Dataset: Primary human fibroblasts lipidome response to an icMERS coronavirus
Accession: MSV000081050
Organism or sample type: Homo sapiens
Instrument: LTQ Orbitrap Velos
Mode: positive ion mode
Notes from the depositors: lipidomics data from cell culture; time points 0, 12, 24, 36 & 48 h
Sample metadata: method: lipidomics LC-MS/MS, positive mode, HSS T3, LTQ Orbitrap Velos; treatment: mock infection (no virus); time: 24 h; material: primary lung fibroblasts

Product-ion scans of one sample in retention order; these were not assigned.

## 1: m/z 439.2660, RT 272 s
167.0140, 214 | 179.1245, 192 | 195.1099, 302 | 209.1945, 200 | 251.1136, 181 |
281.2953, 265 | 297.1846, 182 | 307.2375, 733 | 309.2437, 240 | 333.1738, 236 |
339.1567, 250 | 342.3204, 227 | 351.3237, 410 | 353.1286, 239 | 363.2514, 245 |
365.3403, 451 | 376.3916, 180 | 379.3164, 873 | 381.3484, 605 | 383.2176, 351 |
421.4111, 999 | 422.5092, 314

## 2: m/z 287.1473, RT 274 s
95.0720, 285 | 123.1126, 344 | 137.0993, 625 | 138.0475, 494 | 139.1005, 466 |
141.0923, 252 | 152.0353, 282 | 155.0972, 979 | 169.1151, 340 | 181.0862, 180 |
183.1253, 413 | 195.1230, 859 | 197.1671, 537 | 199.1245, 166 | 213.0809, 881 |
223.1500, 180 | 227.2542, 130 | 237.1719, 166 | 241.2598, 148 | 255.1647, 614 |
269.1775, 999 | 270.2361, 338

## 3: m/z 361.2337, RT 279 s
123.0628, 225 | 137.0501, 320 | 155.1347, 295 | 181.1383, 178 | 183.0712, 214 |
195.1045, 194 | 197.1299, 204 | 209.1694, 132 | 211.1990, 127 | 213.2376, 235 |
229.1593, 152 | 251.3104, 121 | 255.1579, 485 | 269.2094, 244 | 271.1270, 263 |
287.1136, 999 | 298.1987, 202 | 316.2106, 108 | 327.2735, 191 | 329.2995, 698 |
343.2312, 486 | 344.3223, 119

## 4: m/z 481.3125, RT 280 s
123.0547, 171 | 139.0871, 50 | 155.1035, 71 | 157.0883, 310 | 177.2080, 65 |
181.1231, 80 | 215.1625, 88 | 341.2648, 55 | 353.3298, 188 | 369.1938, 999 |
371.3199, 90 | 387.3803, 666 | 400.3238, 55 | 405.3349, 883 | 407.2950, 65 |
421.2622, 134 | 423.4346, 523 | 436.3622, 260 | 437.3332, 55 | 462.7110, 55 |
463.4922, 215 | 464.4476, 103

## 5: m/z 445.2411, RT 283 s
123.0439, 81 | 137.0699, 152 | 181.1095, 268 | 183.0991, 61 | 195.1043, 690 |
197.1043, 75 | 237.2438, 110 | 239.1479, 114 | 253.1875, 578 | 255.2351, 140 |
269.1424, 54 | 271.2895, 44 | 297.2341, 82 | 311.2297, 455 | 313.2970, 291 |
341.1606, 77 | 353.3411, 58 | 371.2859, 999 | 385.3630, 281 | 427.2723, 89 |
429.1953, 604 | 436.9270, 64

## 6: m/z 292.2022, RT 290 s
101.0766, 42 | 113.1062, 102 | 114.9592, 25 | 123.0739, 85 | 139.1022, 26 |
161.0494, 62 | 209.2269, 291 | 210.2046, 24 | 218.2042, 163 | 220.2754, 32 |
229.1146, 96 | 232.2590, 38 | 234.1251, 47 | 235.1821, 38 | 246.1278, 51 |
247.1114, 999 | 248.1828, 78 | 250.0258, 29 | 256.1550, 163 | 264.2088, 52 |
274.2606, 710 | 275.1608, 239

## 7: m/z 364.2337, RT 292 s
95.0913, 88 | 97.0690, 179 | 99.0671, 107 | 101.0456, 81 | 109.0312, 101 |
111.0973, 155 | 113.0730, 467 | 123.0711, 168 | 125.0445, 146 | 138.9960, 72 |
153.1441, 91 | 155.1881, 66 | 189.1194, 69 | 229.2032, 66 | 290.2775, 710 |
301.2773, 294 | 307.2577, 66 | 318.2202, 87 | 319.3015, 218 | 336.3499, 67 |
346.2715, 999 | 347.1873, 97

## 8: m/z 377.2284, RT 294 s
112.1526, 101 | 119.0788, 102 | 127.1173, 147 | 136.0250, 143 | 141.0843, 96 |
196.1693, 126 | 198.0388, 109 | 215.1667, 135 | 225.1697, 114 | 233.1591, 104 |
255.2037, 132 | 288.9625, 99 | 306.2975, 153 | 314.2632, 597 | 317.2522, 211 |
319.2786, 153 | 332.3327, 524 | 342.4139, 265 | 345.2957, 151 | 359.3596, 999 |
360.3024, 380 | 368.2905, 288

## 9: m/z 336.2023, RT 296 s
95.0853, 874 | 95.8577, 700 | 103.9555, 741 | 113.8713, 808 | 117.9678, 777 |
138.0084, 800 | 252.1336, 999 | 306.1845, 815 | 309.9697, 923

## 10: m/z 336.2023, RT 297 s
84.9748, 191 | 95.1177, 234 | 97.0563, 320 | 98.9985, 146 | 101.0572, 206 |
113.0583, 234 | 115.1099, 147 | 123.0778, 189 | 139.0948, 136 | 147.1903, 108 |
244.1214, 107 | 255.2608, 94 | 262.2800, 273 | 272.2473, 174 | 273.2453, 999 |
292.1767, 186 | 294.1107, 153 | 299.9421, 99 | 304.3358, 139 | 308.1779, 116 |
318.2573, 960 | 319.3327, 101

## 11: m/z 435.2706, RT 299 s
197.0819, 185 | 248.9276, 152 | 314.2003, 203 | 321.1289, 169 | 323.0698, 233 |
325.1012, 325 | 333.3123, 220 | 347.3068, 240 | 351.1801, 600 | 355.3719, 232 |
359.2423, 365 | 372.3925, 885 | 375.2893, 506 | 377.3018, 583 | 384.2455, 134 |
389.3403, 738 | 390.2916, 707 | 399.3337, 223 | 400.4328, 195 | 417.2527, 999 |
418.1429, 371 | 427.5206, 190

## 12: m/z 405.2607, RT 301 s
96.9777, 91 | 111.0352, 60 | 113.0710, 49 | 121.0514, 51 | 123.0484, 159 |
137.0379, 65 | 141.0508, 56 | 157.0724, 88 | 169.1162, 84 | 207.1708, 76 |
225.1786, 156 | 276.1296, 64 | 303.2524, 55 | 304.1742, 999 | 309.1857, 267 |
322.2335, 82 | 325.1804, 385 | 332.2478, 74 | 343.1807, 857 | 361.1949, 83 |
388.2906, 328 | 389.2622, 85

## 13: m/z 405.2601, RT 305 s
138.1042, 141 | 210.0589, 148 | 217.1886, 175 | 257.1967, 178 | 269.9714, 250 |
292.2927, 458 | 304.2513, 620 | 307.1842, 196 | 310.2913, 221 | 329.2440, 212 |
331.3031, 185 | 342.2395, 912 | 345.3178, 404 | 347.2332, 262 | 349.1941, 236 |
359.3925, 168 | 360.2899, 704 | 361.3787, 385 | 369.2697, 175 | 387.3710, 999 |
388.2990, 593 | 397.1022, 251

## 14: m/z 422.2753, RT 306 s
97.0052, 136 | 99.0858, 132 | 101.1099, 105 | 111.0558, 330 | 112.9801, 378 |
123.0471, 143 | 125.0373, 104 | 127.1191, 122 | 152.9614, 99 | 300.3298, 114 |
325.3073, 553 | 337.1335, 79 | 341.2007, 141 | 343.2473, 105 | 348.3015, 148 |
358.2857, 75 | 359.2461, 334 | 364.2962, 200 | 372.2425, 73 | 377.2674, 215 |
404.2921, 999 | 405.4079, 326

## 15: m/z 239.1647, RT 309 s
95.0854, 202 | 107.0857, 65 | 109.1011, 138 | 121.1012, 231 | 123.0805, 328 |
123.1171, 73 | 125.0962, 67 | 137.0965, 159 | 137.1327, 78 | 139.1118, 115 |
151.1484, 308 | 155.0694, 78 | 157.1423, 215 | 161.1327, 202 | 179.1434, 999 |
181.0850, 94 | 203.1443, 86 | 207.1382, 97 | 211.1691, 107 | 221.1161, 73 |
221.1531, 87 | 239.1630, 982

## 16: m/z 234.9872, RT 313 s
109.0049, 565 | 113.0599, 15 | 128.9536, 33 | 135.0207, 161 | 149.0599, 47 |
161.0598, 13 | 161.0959, 15 | 165.0912, 16 | 170.9975, 581 | 172.0008, 26 |
172.9945, 567 | 175.1119, 20 | 179.0700, 18 | 179.1076, 15 | 189.0913, 28 |
189.1279, 17 | 206.1264, 12 | 207.1029, 15 | 217.0862, 131 | 217.1231, 20 |
217.1584, 17 | 234.9869, 999

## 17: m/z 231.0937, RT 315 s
95.0000, 20 | 135.0507, 78 | 137.0883, 54 | 140.1014, 39 | 157.0159, 48 |
174.9903, 999 | 185.1252, 120 | 195.0852, 80 | 196.9332, 23 | 200.1568, 42 |
201.0380, 31 | 203.1207, 583 | 204.8798, 77 | 213.1394, 688 | 214.0226, 134 |
216.0117, 34 | 217.2039, 46 | 224.0732, 26

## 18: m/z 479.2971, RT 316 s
123.1306, 275 | 160.2027, 251 | 215.2129, 227 | 237.2385, 236 | 251.7716, 179 |
307.2105, 138 | 339.1034, 169 | 385.3970, 269 | 392.2590, 299 | 403.3892, 721 |
405.3607, 194 | 415.2979, 164 | 416.4160, 416 | 419.4441, 518 | 421.3947, 581 |
422.3890, 186 | 443.3100, 468 | 447.3878, 179 | 460.8256, 621 | 461.5082, 999 |
462.4596, 464 | 471.0142, 234

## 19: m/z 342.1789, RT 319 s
109.0424, 105 | 124.1342, 103 | 210.2274, 83 | 228.1878, 87 | 229.0666, 255 |
234.2809, 75 | 237.0179, 153 | 242.0840, 153 | 247.1772, 168 | 267.0078, 115 |
272.0134, 177 | 278.2498, 231 | 279.2416, 310 | 281.2656, 77 | 284.1537, 146 |
292.0959, 130 | 295.1818, 74 | 297.0994, 744 | 307.2935, 208 | 310.2729, 254 |
324.2965, 999 | 325.2276, 439

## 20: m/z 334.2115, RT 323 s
111.0510, 79 | 112.9462, 163 | 123.1250, 46 | 157.1357, 44 | 169.1484, 154 |
184.1831, 26 | 187.1510, 46 | 195.2213, 34 | 231.2718, 30 | 250.2253, 43 |
251.1118, 218 | 259.0954, 47 | 260.2567, 151 | 266.2103, 38 | 271.3397, 43 |
274.1047, 76 | 292.2226, 59 | 293.2166, 64 | 299.0590, 100 | 302.2153, 38 |
316.3090, 999 | 317.2681, 193

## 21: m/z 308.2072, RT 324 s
100.9635, 159 | 122.9056, 34 | 164.1421, 37 | 167.0710, 23 | 209.2158, 21 |
249.1813, 31 | 250.2547, 36 | 263.0674, 98 | 272.3322, 29 | 280.1768, 27 |
290.2071, 216 | 291.1600, 999

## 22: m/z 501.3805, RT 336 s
182.1246, 999 | 237.1599, 48 | 253.1513, 88 | 255.1668, 133 | 269.1082, 34 |
295.2137, 77 | 309.0515, 34 | 311.2192, 39 | 313.1280, 44 | 325.2989, 33 |
327.1673, 44 | 329.2160, 74 | 353.3129, 40 | 369.1978, 53 | 425.2943, 33 |
427.2981, 143 | 441.3264, 223 | 443.3065, 43 | 450.0387, 33 | 456.2472, 76 |
483.3402, 112 | 484.3011, 52

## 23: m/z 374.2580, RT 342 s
95.0722, 45 | 109.1467, 43 | 112.9427, 188 | 146.0136, 999 | 169.1876, 45 |
181.1392, 61 | 193.0833, 59 | 209.1089, 40 | 253.2955, 42 | 263.1639, 45 |
277.0873, 51 | 290.2497, 78 | 291.2093, 283 | 292.1829, 52 | 293.1813, 109 |
311.2607, 468 | 314.3217, 44 | 316.3008, 78 | 329.3246, 286 | 339.2285, 122 |
356.3158, 315 | 357.1595, 399

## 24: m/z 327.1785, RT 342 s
98.9841, 328 | 123.0417, 108 | 133.0869, 19 | 137.0574, 72 | 165.0883, 27 |
167.1034, 20 | 174.9927, 143 | 177.0888, 126 | 179.1046, 45 | 181.0839, 41 |
195.0997, 101 | 197.0788, 44 | 209.0792, 49 | 211.0939, 67 | 217.1207, 28 |
221.1154, 60 | 235.1306, 82 | 239.1259, 69 | 253.1413, 274 | 267.1218, 78 |
295.1505, 47 | 327.1782, 999

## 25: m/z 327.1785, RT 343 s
123.0408, 194 | 137.1710, 167 | 175.0041, 86 | 177.1005, 295 | 181.1274, 157 |
195.0779, 410 | 197.1157, 203 | 211.1246, 189 | 221.1867, 217 | 227.1663, 168 |
235.1535, 308 | 237.1833, 95 | 239.2129, 346 | 250.9679, 999 | 253.2130, 595 |
265.2060, 72 | 267.1647, 343 | 271.1253, 297 | 291.3067, 82 | 295.2091, 130 |
309.1898, 723 | 310.2823, 120

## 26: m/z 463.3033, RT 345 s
123.0421, 110 | 171.1541, 109 | 181.0591, 151 | 239.2733, 85 | 297.1964, 153 |
301.2568, 111 | 305.1345, 999 | 327.2950, 289 | 328.2765, 119 | 329.3072, 85 |
339.2954, 100 | 343.3273, 155 | 387.3741, 164 | 400.2804, 98 | 403.2676, 150 |
404.3090, 112 | 405.4010, 328 | 418.3723, 332 | 421.0521, 113 | 445.4064, 493 |
446.3062, 436 | 455.0683, 83

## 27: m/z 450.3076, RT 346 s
123.0121, 135 | 125.0962, 85 | 181.1328, 62 | 303.1963, 86 | 333.1935, 74 |
339.3379, 65 | 365.0956, 79 | 372.2502, 64 | 374.3207, 58 | 387.3321, 617 |
390.2759, 67 | 391.2932, 151 | 392.2933, 999 | 393.0516, 73 | 404.7437, 110 |
405.4445, 228 | 415.3259, 111 | 432.2892, 370 | 433.3591, 94 | 441.3956, 56 |
442.3816, 65 | 450.3080, 65

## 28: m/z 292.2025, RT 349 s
113.0018, 96 | 125.9880, 88 | 141.0489, 81 | 149.0459, 121 | 175.1331, 104 |
190.0554, 91 | 206.8931, 193 | 210.1059, 129 | 215.0510, 107 | 218.2593, 61 |
232.1157, 105 | 235.2902, 120 | 247.2866, 319 | 248.1564, 95 | 250.1305, 95 |
257.2686, 147 | 260.2024, 250 | 262.0179, 113 | 263.2884, 71 | 265.2845, 130 |
274.2224, 999 | 275.2305, 490

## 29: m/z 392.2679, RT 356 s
149.0234, 31 | 289.2026, 71 | 290.2057, 57 | 292.2024, 999 | 307.2133, 178 |
308.2164, 156 | 373.2597, 46 | 374.2648, 71

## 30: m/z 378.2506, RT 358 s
102.1276, 23 | 140.1439, 27 | 262.1189, 20 | 277.1545, 37 | 286.1544, 29 |
292.2023, 391 | 304.2029, 50 | 332.2346, 50 | 360.2284, 999

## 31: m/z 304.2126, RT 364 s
111.0306, 103 | 113.0453, 123 | 123.0822, 157 | 125.0293, 84 | 127.1527, 95 |
139.1751, 55 | 151.1202, 78 | 169.1096, 376 | 185.1141, 188 | 186.0674, 57 |
187.1545, 71 | 211.1826, 868 | 230.1233, 85 | 231.1602, 81 | 244.2479, 92 |
246.2724, 76 | 251.2896, 219 | 259.2415, 113 | 261.2332, 75 | 269.3226, 268 |
286.2538, 419 | 287.2610, 999

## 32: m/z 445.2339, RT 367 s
181.0891, 61 | 195.1434, 66 | 197.0837, 150 | 239.1826, 50 | 253.2207, 120 |
255.1074, 130 | 269.1394, 108 | 311.2965, 44 | 313.2195, 150 | 329.2612, 116 |
341.0834, 45 | 369.2166, 72 | 371.4195, 74 | 382.2611, 66 | 385.1959, 119 |
387.4352, 115 | 400.3730, 46 | 409.3384, 72 | 427.3261, 348 | 428.4096, 153 |
429.1524, 999 | 437.0150, 80

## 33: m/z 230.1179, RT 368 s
104.0467, 20 | 110.9804, 24 | 123.9614, 38 | 132.0132, 32 | 153.0789, 50 |
158.2082, 41 | 171.0162, 60 | 174.0155, 46 | 175.1933, 63 | 177.0276, 96 |
188.1552, 67 | 193.2406, 119 | 194.0818, 21 | 195.1646, 457 | 198.1460, 32 |
202.1237, 49 | 203.1331, 118 | 212.1448, 673 | 213.1872, 999

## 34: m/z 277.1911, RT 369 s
113.1203, 29 | 121.1128, 67 | 139.0598, 28 | 149.1308, 93 | 151.1329, 34 |
165.1226, 88 | 173.1857, 26 | 175.1455, 30 | 189.0984, 27 | 193.0699, 50 |
203.0749, 161 | 205.1192, 179 | 217.1730, 232 | 219.1574, 159 | 221.1405, 145 |
233.2228, 30 | 235.2055, 84 | 241.2797, 105 | 245.0469, 71 | 249.2196, 73 |
259.1904, 999 | 260.2092, 52

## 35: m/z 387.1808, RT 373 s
96.9401, 36 | 104.9915, 999 | 108.9360, 24 | 118.9448, 75 | 126.9165, 161 |
137.0019, 24 | 144.9455, 48 | 233.0139, 47 | 245.0081, 48 | 263.0333, 172 |
265.0831, 81 | 271.1719, 25 | 281.0557, 479 | 299.1497, 23 | 369.1365, 61

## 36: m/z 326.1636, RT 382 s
123.1146, 109 | 174.9938, 99 | 205.1881, 75 | 219.2159, 100 | 224.1844, 173 |
225.1667, 82 | 238.2856, 182 | 241.0955, 98 | 243.1293, 697 | 243.8785, 77 |
245.1707, 77 | 251.0470, 299 | 253.2028, 175 | 256.1553, 93 | 266.3341, 269 |
267.2967, 427 | 281.2544, 427 | 283.0032, 78 | 294.2387, 108 | 308.2422, 999 |
309.2821, 989 | 311.3360, 147

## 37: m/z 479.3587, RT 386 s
292.2979, 107 | 293.2410, 25 | 311.1881, 21 | 339.2610, 35 | 365.4085, 28 |
367.3275, 21 | 385.3301, 22 | 388.3662, 76 | 392.3017, 800 | 403.3188, 25 |
416.4910, 54 | 419.3919, 65 | 421.1090, 127 | 421.8629, 23 | 434.4128, 175 |
444.5280, 59 | 461.3181, 244 | 462.3710, 999 | 463.1118, 40

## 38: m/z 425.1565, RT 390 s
309.2171, 28 | 351.3207, 29 | 365.1602, 47 | 367.2322, 38 | 390.3550, 197 |
407.4254, 122 | 408.3144, 999

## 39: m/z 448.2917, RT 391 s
123.1424, 68 | 153.0742, 40 | 157.0143, 74 | 195.1835, 45 | 283.1234, 999 |
290.0999, 85 | 309.2927, 46 | 314.3715, 39 | 349.3348, 55 | 351.3588, 43 |
385.1984, 148 | 387.2341, 110 | 388.2518, 91 | 390.0498, 165 | 401.4153, 51 |
403.2260, 841 | 412.0711, 53 | 413.1516, 56 | 416.3763, 43 | 430.4005, 175 |
431.2704, 158 | 432.2335, 128

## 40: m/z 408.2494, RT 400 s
292.2561, 999 | 332.3194, 271 | 360.3107, 133 | 361.3158, 49 | 362.2801, 139 |
363.3219, 96 | 373.3534, 26 | 390.3719, 60 | 391.3178, 97

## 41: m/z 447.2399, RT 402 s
99.0882, 54 | 141.0815, 127 | 181.0433, 86 | 255.0323, 46 | 289.1379, 999 |
307.2260, 124 | 311.1382, 95 | 327.1935, 72 | 345.3557, 60 | 360.3055, 97 |
376.3648, 71 | 384.2408, 57 | 387.0989, 183 | 388.3337, 231 | 389.4095, 312 |
402.3427, 835 | 403.1433, 60 | 415.3240, 60 | 428.7282, 88 | 429.3834, 294 |
430.2778, 88 | 431.2193, 543

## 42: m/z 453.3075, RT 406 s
181.1652, 26 | 210.2390, 260 | 226.2065, 63 | 227.2503, 105 | 244.2633, 72 |
333.2942, 22 | 337.2210, 22 | 372.3650, 92 | 377.4344, 23 | 390.2228, 389 |
393.3174, 78 | 395.3311, 57 | 397.3991, 22 | 408.3350, 999 | 409.4453, 24 |
417.4549, 47 | 421.4276, 32 | 435.3753, 646 | 436.4498, 131

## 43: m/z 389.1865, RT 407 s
105.0698, 999 | 106.0732, 613 | 107.0765, 140 | 288.1956, 32 | 315.1812, 101 |
333.1927, 771

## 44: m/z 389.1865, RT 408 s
104.9820, 538 | 106.0085, 445 | 107.0395, 67 | 119.0654, 34 | 120.0020, 39 |
127.0857, 44 | 128.0519, 42 | 128.8243, 48 | 264.1740, 61 | 265.1462, 92 |
267.1253, 51 | 281.1450, 35 | 282.1759, 146 | 283.1786, 217 | 288.2304, 32 |
326.3801, 38 | 329.3520, 35 | 332.2669, 31 | 333.2426, 999 | 357.3745, 45 |
371.2708, 267 | 372.2635, 104

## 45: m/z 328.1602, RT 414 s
116.0078, 104 | 166.0911, 140 | 208.1289, 102 | 212.1508, 102 | 239.1276, 128 |
241.2860, 104 | 244.2165, 234 | 245.0988, 551 | 251.0985, 161 | 252.0151, 255 |
253.0123, 388 | 265.2127, 201 | 275.3085, 107 | 281.2642, 128 | 282.2077, 160 |
283.1766, 331 | 293.2780, 241 | 296.2721, 245 | 300.1988, 231 | 310.2228, 999 |
311.2210, 817 | 311.8725, 124

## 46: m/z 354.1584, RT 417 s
103.0753, 379 | 188.9087, 26 | 228.9366, 35 | 268.8924, 29 | 318.8309, 27 |
336.2531, 42 | 354.1582, 999

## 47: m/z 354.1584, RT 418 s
103.0450, 999 | 124.0036, 138 | 162.1151, 135 | 163.1051, 162 | 175.1420, 770 |
205.0627, 207 | 220.1817, 152 | 236.1962, 190 | 250.2667, 146 | 252.1615, 519 |
253.2917, 138 | 270.2120, 113 | 285.1311, 136 | 293.2237, 114 | 294.1823, 435 |
296.3073, 133 | 308.2873, 295 | 309.2336, 189 | 313.3088, 111 | 318.2303, 308 |
322.1488, 131 | 337.3127, 919

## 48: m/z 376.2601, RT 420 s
209.1372, 117 | 275.2540, 32 | 292.2408, 110 | 293.2255, 999 | 295.2373, 42 |
302.2291, 452 | 313.3084, 61 | 320.3560, 44 | 330.3808, 27 | 344.3427, 24 |
357.3244, 25 | 358.3289, 786 | 359.3416, 25

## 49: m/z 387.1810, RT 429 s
96.9719, 41 | 105.0111, 999 | 109.0209, 23 | 118.9745, 63 | 126.9544, 147 |
136.9793, 21 | 144.9585, 46 | 203.0707, 22 | 233.0594, 59 | 245.0687, 45 |
263.0962, 174 | 265.1209, 108 | 281.0977, 460 | 369.2841, 40

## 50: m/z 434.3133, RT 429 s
105.0741, 24 | 268.1318, 28 | 282.0992, 37 | 292.2281, 43 | 370.2461, 25 |
371.2502, 67 | 376.3076, 357 | 387.2542, 55 | 388.2108, 470 | 389.2291, 999 |
392.3727, 66 | 416.2773, 61

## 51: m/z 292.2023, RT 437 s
123.1523, 31 | 125.0602, 58 | 127.0696, 51 | 130.9633, 72 | 149.0184, 24 |
150.0523, 85 | 153.0933, 35 | 165.9995, 26 | 192.0973, 34 | 197.0435, 23 |
202.1445, 26 | 209.0642, 999 | 210.1566, 249 | 218.1662, 140 | 219.2048, 88 |
232.2490, 63 | 243.2238, 47 | 246.2251, 50 | 260.3033, 41 | 273.2782, 92 |
274.2367, 744 | 275.3313, 316

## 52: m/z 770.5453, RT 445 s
297.1671, 107 | 376.4435, 338 | 394.2567, 244 | 395.3451, 999 | 401.1840, 123 |
428.9901, 555 | 441.3301, 184 | 445.2205, 88 | 487.4480, 92 | 570.4875, 132 |
627.5246, 204 | 636.3701, 102 | 666.2671, 113 | 669.1852, 126 | 672.0242, 208 |
686.2763, 82 | 706.9048, 272 | 712.5394, 251 | 713.2869, 124 | 716.5242, 124 |
727.1530, 107 | 752.7106, 376

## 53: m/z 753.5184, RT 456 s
197.1927, 23 | 343.6718, 20 | 376.2600, 632 | 377.2634, 999 | 378.2659, 579 |
605.3208, 29

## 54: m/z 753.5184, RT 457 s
376.2896, 595 | 377.3053, 999 | 378.3042, 561

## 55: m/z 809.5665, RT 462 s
362.1732, 79 | 376.4001, 224 | 432.3394, 72 | 433.4048, 169 | 434.3243, 999 |
484.4785, 55 | 514.4092, 92 | 560.0559, 60 | 603.5882, 124 | 638.6926, 72 |
678.5936, 60 | 693.1782, 78 | 695.2331, 137 | 707.4335, 108 | 712.6237, 92 |
733.2133, 133 | 744.4496, 117 | 746.8859, 68 | 748.4103, 178 | 749.7086, 108 |
791.5104, 130 | 792.1265, 83

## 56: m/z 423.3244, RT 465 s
377.2635, 193 | 378.2658, 999 | 423.3225, 204

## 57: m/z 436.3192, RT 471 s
334.8311, 34 | 376.3225, 322 | 377.3167, 999 | 378.3515, 175 | 391.4341, 92 |
418.2987, 116

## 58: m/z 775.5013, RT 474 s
398.2419, 605 | 399.2455, 999 | 400.2483, 588

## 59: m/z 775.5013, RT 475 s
398.2911, 544 | 399.2947, 999 | 400.3031, 537

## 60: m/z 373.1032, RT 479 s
121.0636, 123 | 197.1742, 93 | 201.2153, 81 | 227.1852, 158 | 235.2493, 138 |
243.1600, 135 | 253.1060, 100 | 257.2080, 321 | 272.1587, 129 | 288.1740, 83 |
289.1098, 103 | 295.2860, 79 | 297.8655, 145 | 299.1456, 115 | 310.2631, 163 |
313.2554, 596 | 323.3637, 186 | 329.3071, 195 | 341.4012, 115 | 355.3639, 999 |
356.2824, 400 | 357.1707, 535
